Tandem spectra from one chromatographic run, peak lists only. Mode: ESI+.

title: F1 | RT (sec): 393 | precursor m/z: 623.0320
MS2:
623.0338 (9666) / 558.0181 (3334) / 541.0092 (1198) / 540.0056 (9999) /
477.9886 (3849) / 475.9937 (2348) / 457.9836 (833) / 455.9861 (2244) /
415.9695 (1495) / 413.9756 (1392) / 395.9658 (527) / 393.9696 (2488) /
373.9624 (435) / 353.9534 (526) / 351.9582 (795) / 331.9533 (1275) /
289.9429 (696) / 287.9465 (432)
$$$$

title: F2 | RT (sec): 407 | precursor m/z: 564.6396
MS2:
564.6412 (9999) / 562.3544 (565) / 548.5847 (837) / 380.2194 (554) /
216.2283 (659) / 176.0585 (586)
$$$$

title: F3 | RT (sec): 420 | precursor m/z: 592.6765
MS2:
592.6693 (9999) / 590.5405 (324) / 576.5975 (503) / 511.1320 (363) /
340.9695 (374) / 312.3590 (307) / 220.0645 (374) / 126.0546 (363) /
120.9709 (380)
$$$$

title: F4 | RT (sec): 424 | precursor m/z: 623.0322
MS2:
623.0327 (9999) / 558.0184 (3270) / 541.0065 (1157) / 540.0054 (9980) /
478.9856 (532) / 477.9887 (4142) / 475.9946 (1930) / 457.9804 (634) /
455.9848 (1689) / 415.9715 (1485) / 413.9739 (1410) / 393.9693 (2357) /
351.9592 (809) / 331.9528 (1358) / 291.9410 (425) / 290.9299 (550) /
289.9416 (688) / 287.9477 (423)
$$$$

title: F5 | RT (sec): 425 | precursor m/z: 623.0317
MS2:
623.0325 (9486) / 559.0237 (513) / 558.0150 (3553) / 541.0114 (1127) /
540.0065 (9999) / 477.9907 (3964) / 475.9915 (2237) / 457.9824 (669) /
455.9839 (1807) / 415.9716 (1664) / 413.9748 (1439) / 395.9666 (534) /
393.9716 (1835) / 353.9568 (545) / 351.9568 (1031) / 331.9525 (1119) /
329.9554 (592) / 289.9453 (504)
$$$$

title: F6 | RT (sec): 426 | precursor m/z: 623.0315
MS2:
623.0317 (9999) / 559.0156 (461) / 558.0175 (3214) / 541.0106 (1173) /
540.0069 (9154) / 478.9892 (568) / 477.9890 (4100) / 475.9936 (2187) /
457.9848 (556) / 455.9881 (2017) / 415.9703 (1512) / 413.9768 (1321) /
395.9633 (584) / 393.9695 (2012) / 351.9596 (808) / 331.9524 (1173) /
290.9267 (513) / 289.9438 (921)
$$$$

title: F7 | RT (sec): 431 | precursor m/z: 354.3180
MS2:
337.1961 (546) / 286.0038 (546) / 264.9309 (614) / 235.2393 (663) /
208.2032 (1004) / 207.2009 (1277) / 206.1890 (8695) / 184.0762 (9999) /
184.0413 (945) / 167.1080 (555) / 163.0289 (633) / 161.1338 (546) /
145.0571 (624) / 125.0052 (1511) / 121.0924 (555) / 115.9902 (848) /
104.1155 (1384)
$$$$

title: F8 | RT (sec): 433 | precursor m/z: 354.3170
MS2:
338.3428 (453) / 332.3005 (529) / 332.2109 (400) / 313.2980 (415) /
310.3266 (431) / 234.2181 (680) / 229.1917 (438) / 212.2026 (438) /
207.1981 (989) / 206.1910 (6147) / 184.0760 (9999) / 149.1398 (438) /
142.1248 (453) / 125.0026 (1986) / 122.0972 (740) / 117.0732 (453) /
108.0869 (438)
$$$$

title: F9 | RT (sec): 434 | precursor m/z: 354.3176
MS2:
340.3592 (873) / 285.0098 (646) / 234.2257 (1291) / 222.2063 (570) /
208.2075 (873) / 207.1978 (1244) / 206.1927 (8168) / 190.1657 (617) /
185.0828 (741) / 184.0772 (9999) / 163.1167 (541) / 142.9357 (693) /
125.0030 (4121) / 124.0893 (722) / 117.0785 (646) / 108.0931 (674) /
108.0785 (551) / 105.0735 (1120)
$$$$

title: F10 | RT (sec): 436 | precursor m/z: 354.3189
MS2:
268.9857 (868) / 234.2214 (2225) / 207.1912 (868) / 206.1926 (6083) /
185.0733 (584) / 184.0763 (9999) / 148.0857 (893) / 145.0799 (627) /
131.0925 (584) / 126.0078 (610) / 125.0032 (2636) / 121.0953 (670) /
119.0890 (687) / 117.0747 (842) / 108.0846 (911) / 107.0724 (576) /
104.1128 (773) / 101.0465 (679)
$$$$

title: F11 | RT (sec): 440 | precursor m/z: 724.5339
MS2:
724.5316 (1431) / 721.5060 (957) / 666.4773 (781) / 665.4840 (1265) /
664.4620 (3398) / 587.5324 (1027) / 541.4797 (2178) / 540.4688 (3757) /
502.5064 (851) / 500.5081 (948) / 462.2935 (807) / 388.2573 (2019) /
338.2835 (1905) / 337.2731 (7548) / 336.3211 (1027) / 185.0737 (1730) /
184.0754 (9999) / 146.9830 (1774)
$$$$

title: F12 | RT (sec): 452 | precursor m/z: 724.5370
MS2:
665.4769 (1073) / 664.4725 (2900) / 587.5271 (742) / 585.5229 (748) /
542.4958 (950) / 541.4771 (2361) / 540.4745 (5761) / 388.2534 (1753) /
339.3002 (852) / 338.2757 (2195) / 337.2725 (8749) / 337.1434 (754) /
306.2730 (1337) / 185.0783 (938) / 184.0757 (9999) / 175.1591 (729) /
146.9871 (2170) / 95.0929 (803)
$$$$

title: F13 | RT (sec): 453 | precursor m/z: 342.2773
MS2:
340.3966 (1074) / 208.1953 (402) / 207.1920 (1844) / 206.1928 (9999) /
186.0888 (409) / 185.0780 (861) / 184.0739 (8095) / 108.0868 (733)
$$$$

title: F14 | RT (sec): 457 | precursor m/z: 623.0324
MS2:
623.0318 (9220) / 558.0162 (3357) / 541.0067 (1300) / 540.0049 (9999) /
477.9893 (3499) / 476.9992 (467) / 475.9915 (1754) / 457.9823 (727) /
455.9848 (1838) / 415.9722 (1728) / 413.9725 (1417) / 393.9694 (2043) /
353.9565 (739) / 351.9599 (1120) / 331.9539 (1160) / 291.9372 (599) /
289.9447 (905) / 269.9382 (491)
$$$$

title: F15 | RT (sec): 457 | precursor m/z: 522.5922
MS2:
522.5929 (9999) / 520.5817 (1004) / 512.8022 (486) / 508.5191 (368) /
296.3335 (1260) / 295.0556 (405) / 280.2922 (330) / 270.3157 (1004) /
268.2954 (779) / 267.2736 (567) / 240.2437 (636) / 239.2379 (867) /
196.0411 (461) / 184.0829 (549) / 167.0591 (405)
$$$$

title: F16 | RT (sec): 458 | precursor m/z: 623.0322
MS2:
623.0322 (9453) / 559.0217 (500) / 558.0172 (2885) / 541.0077 (1230) /
540.0042 (9999) / 477.9886 (3728) / 475.9939 (2548) / 457.9856 (671) /
455.9862 (2127) / 416.9617 (436) / 415.9703 (1491) / 413.9756 (1465) /
393.9685 (2389) / 351.9584 (807) / 331.9534 (1065) / 289.9422 (654) /
287.9476 (546) / 269.9371 (523)
$$$$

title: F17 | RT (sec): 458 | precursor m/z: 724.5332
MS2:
666.4893 (649) / 665.4642 (1578) / 664.4661 (2986) / 587.5324 (1268) /
542.4913 (929) / 541.4766 (2093) / 540.4705 (4375) / 339.2906 (1703) /
338.2766 (1268) / 337.2723 (7514) / 335.2578 (784) / 306.2800 (774) /
263.2342 (1219) / 186.0829 (559) / 185.0807 (604) / 184.0750 (9999) /
146.9862 (2383) / 97.0945 (460)
$$$$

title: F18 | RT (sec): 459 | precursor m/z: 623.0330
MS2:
623.0316 (9106) / 620.7069 (524) / 558.0146 (3745) / 541.0050 (1392) /
540.0062 (9999) / 477.9879 (4207) / 475.9903 (2187) / 457.9827 (598) /
455.9895 (1950) / 415.9732 (1392) / 413.9751 (1371) / 393.9699 (2025) /
391.9767 (483) / 351.9619 (869) / 331.9536 (1471) / 329.9576 (444) /
291.9406 (584) / 269.9376 (596)
$$$$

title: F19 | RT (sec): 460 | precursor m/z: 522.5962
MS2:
522.5966 (9999) / 520.5875 (545) / 414.9685 (304) / 347.0232 (333) /
325.3687 (379) / 300.3318 (522) / 296.3181 (505) / 284.3293 (390) /
271.3222 (304) / 270.3152 (361) / 268.2986 (1239) / 184.0726 (723)
$$$$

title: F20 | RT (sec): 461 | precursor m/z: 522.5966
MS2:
522.5943 (9999) / 520.5828 (1265) / 506.5544 (367) / 297.3292 (431) /
296.3263 (1391) / 284.3350 (798) / 271.3178 (467) / 270.3225 (567) /
270.2741 (376) / 269.3027 (449) / 268.2968 (521) / 267.2676 (345) /
263.2371 (299) / 242.1605 (267) / 239.2349 (331) / 184.0754 (254) /
108.0539 (295)
$$$$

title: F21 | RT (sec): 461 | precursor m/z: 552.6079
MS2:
552.6057 (9999) / 550.5958 (4243) / 550.4950 (406) / 548.6172 (357) /
535.6051 (682) / 534.5910 (670) / 364.3493 (400) / 340.3581 (412) /
324.3629 (572) / 300.3075 (750) / 299.0603 (351) / 296.3283 (3591) /
293.1549 (326) / 284.3336 (486) / 267.2620 (1064) / 216.9723 (345) /
124.1234 (646) / 107.0371 (363)
$$$$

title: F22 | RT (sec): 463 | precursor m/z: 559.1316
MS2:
559.1302 (9999) / 358.0664 (168) / 357.0674 (583) / 356.0667 (381) /
305.0167 (231) / 304.0172 (191) / 302.0628 (337) / 301.0621 (1001) /
300.0594 (443) / 299.0584 (337) / 288.0081 (184) / 287.0064 (341) /
286.0109 (244) / 227.0405 (485) / 226.0451 (231) / 225.0467 (972) /
224.0676 (307) / 223.0630 (442)
$$$$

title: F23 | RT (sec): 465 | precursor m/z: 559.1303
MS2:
559.1319 (9999) / 557.3557 (445) / 357.0681 (754) / 301.0585 (558) /
299.0750 (372) / 287.0058 (355) / 286.0116 (484) / 282.2801 (366) /
256.2675 (310) / 241.0996 (360) / 227.0381 (630) / 225.0429 (591) /
224.0667 (726)
$$$$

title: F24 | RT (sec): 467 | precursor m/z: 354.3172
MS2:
234.2245 (752) / 208.2072 (1490) / 207.1937 (684) / 206.1928 (3596) /
192.1679 (355) / 185.0776 (931) / 184.0766 (9999) / 138.0636 (397) /
124.9990 (936) / 123.1170 (585) / 122.1003 (372) / 118.0774 (389) /
117.0725 (666) / 113.0812 (367) / 110.1021 (346) / 108.0870 (423) /
98.9866 (555) / 97.0524 (508)
$$$$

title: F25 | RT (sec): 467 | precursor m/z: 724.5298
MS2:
666.4827 (823) / 665.4674 (659) / 664.4675 (1421) / 587.5366 (1940) /
543.4815 (808) / 542.4791 (1242) / 540.4777 (1999) / 388.2611 (1202) /
339.2867 (997) / 337.2714 (4978) / 335.2558 (853) / 206.1898 (534) /
205.0911 (509) / 204.0857 (543) / 184.0760 (9999) / 146.9855 (2339) /
126.0618 (564) / 95.0938 (962)
$$$$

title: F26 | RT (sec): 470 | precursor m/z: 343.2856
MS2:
341.3886 (344) / 312.3214 (427) / 236.2346 (358) / 208.2091 (5029) /
206.1920 (3242) / 185.0760 (572) / 184.0747 (9999) / 125.0035 (497) /
95.0931 (323)
$$$$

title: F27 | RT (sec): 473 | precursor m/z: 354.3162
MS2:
209.2105 (1080) / 208.2072 (5698) / 206.1912 (747) / 185.0790 (489) /
184.0750 (9999) / 125.0034 (1493)
$$$$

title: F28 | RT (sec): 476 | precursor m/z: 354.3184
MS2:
209.2090 (881) / 208.2067 (5517) / 206.1889 (925) / 185.0798 (737) /
184.0746 (9999) / 125.0033 (1859)
$$$$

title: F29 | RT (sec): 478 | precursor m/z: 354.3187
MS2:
209.2105 (1001) / 208.2062 (4831) / 206.1907 (948) / 185.0773 (847) /
184.0748 (9999) / 125.0048 (1256)
$$$$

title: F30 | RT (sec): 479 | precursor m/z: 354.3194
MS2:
312.3277 (353) / 209.2098 (1059) / 208.2069 (6000) / 206.1919 (1124) /
185.0786 (784) / 184.0751 (9999) / 125.0050 (1693)
$$$$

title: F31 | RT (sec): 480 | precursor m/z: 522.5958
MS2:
522.5946 (9999) / 520.5940 (512) / 520.5367 (211) / 506.5909 (146) /
506.5575 (159) / 445.3200 (121) / 351.8285 (153) / 297.3294 (125) /
296.3270 (410) / 272.3197 (136) / 271.3185 (213) / 270.3138 (539) /
268.2925 (314) / 267.2632 (251) / 198.1086 (151) / 111.1201 (203)
$$$$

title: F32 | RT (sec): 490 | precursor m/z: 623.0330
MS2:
623.0304 (9190) / 620.7059 (1505) / 558.0157 (2948) / 541.0065 (1005) /
540.0054 (9999) / 477.9887 (3315) / 475.9933 (1806) / 457.9821 (406) /
455.9877 (1743) / 415.9699 (1602) / 413.9757 (1381) / 395.9683 (490) /
393.9683 (2063) / 353.9543 (522) / 351.9572 (733) / 331.9536 (801) /
291.9387 (431) / 289.9432 (664)
$$$$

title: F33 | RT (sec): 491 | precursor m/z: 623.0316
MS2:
623.0318 (9999) / 620.7028 (1538) / 558.0166 (3742) / 541.0090 (1068) /
540.0049 (8954) / 477.9907 (3651) / 475.9931 (2217) / 457.9819 (736) /
455.9858 (2142) / 415.9738 (1042) / 413.9747 (1431) / 395.9651 (555) /
393.9686 (1793) / 351.9601 (1143) / 331.9530 (998) / 309.9533 (486) /
289.9415 (648) / 287.9460 (507)
$$$$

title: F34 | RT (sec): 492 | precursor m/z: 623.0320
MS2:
623.0322 (9530) / 620.7020 (1693) / 558.0180 (3161) / 541.0082 (1319) /
540.0049 (9999) / 477.9891 (4001) / 475.9926 (1957) / 457.9819 (634) /
455.9851 (1632) / 415.9709 (1737) / 413.9746 (1495) / 395.9672 (587) /
393.9713 (2294) / 351.9595 (869) / 331.9527 (1373) / 329.9583 (731) /
289.9420 (639) / 287.9457 (626)
$$$$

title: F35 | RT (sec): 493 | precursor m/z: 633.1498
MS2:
633.1486 (9999) / 361.0253 (498) / 358.0657 (414) / 357.0682 (1280) /
356.0710 (579) / 355.0683 (557) / 305.0218 (257) / 301.0594 (915) /
300.0606 (540) / 299.0624 (654) / 287.0065 (553) / 286.0086 (381) /
285.0128 (320) / 227.0420 (366) / 226.0463 (297) / 225.0482 (741) /
224.0654 (404) / 223.0629 (634)
$$$$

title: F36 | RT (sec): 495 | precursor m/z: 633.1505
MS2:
633.1481 (9999) / 359.0218 (363) / 357.0646 (1828) / 355.0694 (330) /
323.3238 (392) / 306.0226 (321) / 301.0572 (584) / 300.0595 (351) /
299.0692 (680) / 288.0146 (380) / 287.0042 (622) / 286.0071 (693) /
284.9991 (430) / 227.0356 (605) / 226.0522 (588) / 225.0472 (426) /
224.0669 (321) / 223.0634 (756)
$$$$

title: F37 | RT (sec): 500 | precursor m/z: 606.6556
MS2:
606.6543 (9999) / 604.6391 (597) / 591.6599 (179) / 590.6418 (391) /
354.3652 (162) / 352.3863 (271) / 340.3985 (234) / 324.3311 (297) /
323.3347 (387) / 312.3593 (260) / 301.2532 (159) / 296.3302 (249) /
268.2793 (291) / 267.2655 (474) / 181.0370 (146) / 151.1499 (170) /
137.1359 (142) / 99.0506 (170)
$$$$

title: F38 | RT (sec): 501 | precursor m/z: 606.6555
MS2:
606.6556 (9999) / 604.6592 (278) / 590.6711 (222) / 590.6398 (176) /
407.3406 (173) / 354.3713 (123) / 353.3760 (184) / 352.3938 (230) /
323.3259 (357) / 298.3463 (157) / 298.3168 (173) / 296.3354 (504) /
267.2672 (280) / 177.0872 (137) / 171.0266 (131) / 163.0785 (188) /
137.1377 (131) / 97.1034 (157)
$$$$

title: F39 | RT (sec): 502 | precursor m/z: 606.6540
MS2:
606.6554 (9999) / 604.6734 (261) / 604.6299 (275) / 603.6588 (177) /
590.6606 (535) / 352.3825 (171) / 340.3994 (205) / 330.1611 (133) /
324.3362 (189) / 323.3307 (668) / 300.3274 (255) / 296.3260 (663) /
284.3308 (175) / 268.2647 (143) / 267.2682 (728) / 154.1579 (127) /
149.0984 (141) / 107.0876 (135)
$$$$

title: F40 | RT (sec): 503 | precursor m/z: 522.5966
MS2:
522.5950 (9999) / 520.5784 (627) / 506.5523 (247) / 310.0206 (97) /
300.3322 (118) / 296.3307 (471) / 272.3006 (331) / 271.3276 (116) /
270.3146 (531) / 269.3058 (146) / 268.2972 (617) / 267.2710 (209) /
255.2908 (142) / 242.2856 (96) / 239.2356 (126) / 184.0722 (110) /
176.0712 (88) / 101.0697 (100)
$$$$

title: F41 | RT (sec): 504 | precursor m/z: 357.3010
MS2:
355.2769 (754) / 302.9648 (558) / 300.3304 (588) / 237.2350 (685) /
234.2193 (578) / 225.1112 (656) / 209.2015 (695) / 208.2099 (5317) /
207.1972 (1371) / 206.1886 (4533) / 204.1824 (705) / 184.0763 (9999) /
183.1181 (539) / 168.1113 (529) / 166.1637 (607) / 125.0034 (4123) /
121.1029 (803) / 104.1136 (529)
$$$$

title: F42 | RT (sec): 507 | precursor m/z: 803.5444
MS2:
747.4938 (1058) / 746.4902 (482) / 745.4742 (1329) / 623.5031 (1592) /
622.4890 (1540) / 621.4866 (1427) / 599.4904 (627) / 504.3521 (450) /
465.2418 (521) / 414.2729 (2739) / 413.2654 (9999) / 302.1360 (592) /
301.1411 (1142) / 284.0022 (870) / 189.0167 (631) / 184.0765 (4794) /
164.9939 (527) / 146.9860 (5786)
$$$$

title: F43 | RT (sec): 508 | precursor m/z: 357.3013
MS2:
355.4162 (542) / 355.3860 (428) / 340.3702 (870) / 301.2075 (463) /
285.0163 (435) / 239.1564 (456) / 236.2407 (563) / 234.2149 (563) /
225.0914 (399) / 209.2096 (1083) / 208.2093 (5024) / 207.1935 (1354) /
206.1919 (1539) / 192.1772 (577) / 184.0745 (9999) / 163.0267 (584) /
138.1351 (492) / 125.0032 (599)
$$$$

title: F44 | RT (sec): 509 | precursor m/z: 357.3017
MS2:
355.4024 (384) / 355.2750 (662) / 354.4117 (389) / 341.3611 (460) /
340.3251 (402) / 312.3180 (308) / 210.2092 (340) / 209.2067 (340) /
208.2049 (2705) / 208.1615 (335) / 206.1951 (1498) / 185.0787 (380) /
184.0764 (9999) / 177.0952 (349) / 102.0974 (358)
$$$$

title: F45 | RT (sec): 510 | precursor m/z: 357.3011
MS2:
355.3999 (669) / 355.2989 (662) / 355.2782 (441) / 340.3548 (419) /
312.3173 (787) / 311.1830 (485) / 254.2082 (397) / 208.2098 (3125) /
207.2077 (721) / 206.1914 (1471) / 192.1783 (441) / 184.0747 (9999) /
153.1324 (522) / 132.0890 (397) / 125.0036 (963) / 121.0974 (515) /
119.0854 (500) / 108.0864 (934)
$$$$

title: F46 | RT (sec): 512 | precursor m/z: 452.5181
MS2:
452.5168 (9999) / 301.3287 (1191) / 300.3252 (9716) / 282.3214 (510) /
256.2961 (392) / 200.2342 (424) / 187.0437 (294)
$$$$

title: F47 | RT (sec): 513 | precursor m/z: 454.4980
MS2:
452.5194 (5795) / 301.3256 (1609) / 300.3244 (9999) / 283.3149 (374) /
282.3123 (887)
$$$$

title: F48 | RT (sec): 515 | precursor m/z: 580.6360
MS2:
580.6380 (9999) / 578.6414 (9999) / 577.6456 (662) / 563.6241 (359) /
562.6252 (461) / 352.4011 (606) / 324.3600 (890) / 297.3298 (373) /
296.3307 (466) / 296.3021 (629) / 295.3125 (312) / 282.2798 (317) /
268.2982 (722) / 267.2738 (881) / 239.2129 (331)
$$$$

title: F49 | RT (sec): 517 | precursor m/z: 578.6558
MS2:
578.6548 (9999) / 576.6417 (1466) / 562.6318 (574) / 353.4002 (825) /
352.4061 (360) / 326.3813 (981) / 324.3605 (1047) / 324.3111 (381) /
312.3594 (570) / 310.3352 (465) / 300.3301 (545) / 296.3336 (872) /
296.2937 (306) / 295.2953 (444) / 284.3204 (302) / 270.3104 (675) /
268.3009 (805) / 151.1549 (499)
$$$$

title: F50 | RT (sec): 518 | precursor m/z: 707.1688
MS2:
707.1690 (9999) / 431.0841 (320) / 361.0271 (506) / 360.0273 (420) /
359.0273 (491) / 358.0657 (410) / 357.0666 (975) / 356.0691 (659) /
355.0688 (900) / 301.0607 (582) / 300.0610 (356) / 299.0615 (503) /
285.0101 (325) / 225.0612 (426) / 224.0647 (273) / 223.0650 (586) /
185.0791 (312) / 184.0749 (3840)
$$$$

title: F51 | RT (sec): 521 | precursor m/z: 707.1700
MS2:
707.1698 (2444) / 356.0720 (318) / 186.0818 (304) / 185.0784 (893) /
184.0751 (9999) / 125.0033 (409)
$$$$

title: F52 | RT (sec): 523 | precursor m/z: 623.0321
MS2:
623.0310 (9999) / 620.7057 (3485) / 558.0159 (2893) / 541.0092 (1183) /
540.0040 (8848) / 477.9880 (3243) / 475.9925 (2150) / 457.9815 (478) /
455.9861 (1714) / 415.9713 (1266) / 413.9778 (1094) / 393.9717 (2049) /
391.9771 (406) / 351.9589 (792) / 331.9524 (1072) / 329.9577 (438) /
289.9444 (591) / 269.9363 (490)
$$$$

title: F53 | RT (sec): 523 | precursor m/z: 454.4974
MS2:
452.5172 (5043) / 301.3304 (2005) / 300.3251 (9999) / 284.3292 (383) /
282.3126 (593) / 198.2233 (339)
$$$$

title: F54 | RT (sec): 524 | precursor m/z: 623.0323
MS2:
623.0323 (8992) / 620.7052 (3609) / 559.0230 (482) / 558.0173 (3218) /
541.0073 (1169) / 540.0054 (9999) / 478.9893 (656) / 477.9897 (4040) /
475.9930 (2489) / 457.9831 (849) / 455.9887 (1856) / 415.9732 (1318) /
413.9749 (1156) / 395.9646 (563) / 393.9684 (1994) / 351.9601 (713) /
331.9538 (1232) / 289.9409 (545)
$$$$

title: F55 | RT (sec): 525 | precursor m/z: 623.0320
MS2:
623.0318 (9594) / 620.7047 (3789) / 558.0158 (3288) / 541.0073 (1342) /
540.0060 (9999) / 478.9881 (644) / 477.9883 (4000) / 475.9944 (2192) /
457.9808 (813) / 455.9894 (1896) / 415.9717 (1633) / 413.9746 (1399) /
393.9700 (2127) / 373.9645 (650) / 351.9594 (997) / 331.9525 (1187) /
289.9435 (646) / 287.9476 (658)
$$$$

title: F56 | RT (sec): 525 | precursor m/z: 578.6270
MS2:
578.6230 (9999) / 576.6428 (1246) / 562.6425 (710) / 338.3644 (342) /
327.3830 (452) / 326.3747 (820) / 323.3375 (346) / 300.3266 (873) /
296.3317 (547) / 295.2972 (513) / 271.3156 (281) / 270.3078 (961) /
268.3040 (630) / 267.2691 (410) / 239.2360 (304) / 167.1717 (277) /
99.0614 (338) / 95.0759 (338)
$$$$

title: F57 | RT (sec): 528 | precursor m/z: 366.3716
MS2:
366.3734 (2868) / 340.3583 (565) / 286.3003 (542) / 285.3015 (2065) /
284.2935 (9999) / 236.2366 (468) / 236.1029 (490) / 209.1974 (520) /
208.2063 (2207) / 206.1917 (661) / 186.0833 (698) / 185.0800 (995) /
184.0741 (8363) / 124.9989 (1040) / 116.0985 (498) / 109.1112 (520) /
98.9913 (513) / 97.1059 (513)
$$$$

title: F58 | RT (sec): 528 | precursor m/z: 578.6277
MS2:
578.6295 (9999) / 576.6488 (1023) / 576.6033 (395) / 352.3918 (290) /
327.3845 (222) / 326.3784 (338) / 324.3690 (308) / 323.3313 (293) /
300.3251 (670) / 296.3328 (1158) / 295.3021 (500) / 284.3331 (290) /
272.3080 (218) / 270.3168 (1089) / 267.2733 (467) / 239.2346 (515) /
140.1480 (215) / 119.0924 (284)
$$$$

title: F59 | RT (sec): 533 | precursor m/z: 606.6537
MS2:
606.6541 (9999) / 604.6771 (283) / 604.6340 (292) / 591.6724 (145) /
590.6484 (572) / 588.5959 (150) / 352.3898 (509) / 328.3468 (142) /
326.3528 (176) / 323.3272 (671) / 297.3400 (168) / 296.3271 (419) /
284.3276 (275) / 282.3176 (157) / 282.2841 (136) / 268.2638 (147) /
267.2656 (517) / 194.1295 (156)
$$$$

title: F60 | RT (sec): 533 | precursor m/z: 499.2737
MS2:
499.2753 (9999) / 497.5549 (1092) / 496.5714 (3193) / 340.3991 (704) /
339.2800 (648) / 326.1959 (565) / 324.3631 (824) / 300.3268 (500) /
268.3099 (555) / 241.1355 (583) / 173.1000 (528) / 171.0246 (593) /
126.9671 (565)
$$$$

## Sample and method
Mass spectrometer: impact
Study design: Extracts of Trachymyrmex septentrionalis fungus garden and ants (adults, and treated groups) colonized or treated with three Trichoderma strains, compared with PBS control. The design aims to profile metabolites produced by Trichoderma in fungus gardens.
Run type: blank
Title: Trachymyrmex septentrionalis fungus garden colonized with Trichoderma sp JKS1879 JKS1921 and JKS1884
